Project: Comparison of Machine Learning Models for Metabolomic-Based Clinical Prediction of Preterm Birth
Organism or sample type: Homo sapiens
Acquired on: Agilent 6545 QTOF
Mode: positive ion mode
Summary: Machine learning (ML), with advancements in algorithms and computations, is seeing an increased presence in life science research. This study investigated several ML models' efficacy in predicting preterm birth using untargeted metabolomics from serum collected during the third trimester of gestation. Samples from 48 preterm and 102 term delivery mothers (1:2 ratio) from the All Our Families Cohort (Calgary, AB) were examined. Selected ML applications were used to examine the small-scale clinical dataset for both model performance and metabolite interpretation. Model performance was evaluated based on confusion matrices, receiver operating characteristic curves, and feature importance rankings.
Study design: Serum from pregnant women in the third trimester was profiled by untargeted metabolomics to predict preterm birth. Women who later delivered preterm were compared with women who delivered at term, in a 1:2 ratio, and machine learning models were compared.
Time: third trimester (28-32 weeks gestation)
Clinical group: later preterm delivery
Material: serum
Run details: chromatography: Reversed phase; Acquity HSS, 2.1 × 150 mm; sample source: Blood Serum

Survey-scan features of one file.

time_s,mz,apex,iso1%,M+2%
349,241.140,2.0e3,-,-
349,200.128,1.2e3,-,-
349,309.129,5.6e2,-,-
349,309.226,4.7e2,-,-
349,283.151,2.2e3,14,-
349,249.109,1.6e3,-,-
349,238.142,7.4e2,-,-
349,314.231,6.8e2,-,-
349,156.068,1.7e3,-,-
349,327.177,1.5e3,-,-
349,274.141,1.3e3,-,-
349,251.088,5.3e2,-,-
350,246.130,8.4e2,-,-
350,345.187,5.7e2,-,-
350,190.001,7.8e2,-,-
350,296.108,5.3e2,-,-
350,225.110,5.2e2,-,-
350,259.119,5.1e2,-,-
350,321.121,2.5e3,13,-
350,419.194,2.3e3,19,-
350,223.048,1.8e3,-,-
350,229.075,1.6e3,-,-
350,161.065,1.2e3,-,-
350,71.086,1.2e3,-,-
350,345.157,7.7e2,-,-
350,327.143,6.6e2,-,-
350,333.127,5.9e2,-,-
350,469.192,5.9e2,-,-
350,296.156,4.8e2,-,-
350,220.086,4.8e2,-,-
350,259.101,4.5e2,-,-
350,449.221,4.4e2,-,-
351,425.212,3.0e3,16,-
351,202.113,3.0e3,31,-
351,307.157,2.9e3,31,-
351,212.098,2.5e3,20,-
351,297.062,1.9e3,-,-
351,219.089,1.5e3,27,-
351,403.228,1.1e3,-,-
351,332.120,5.9e2,-,-
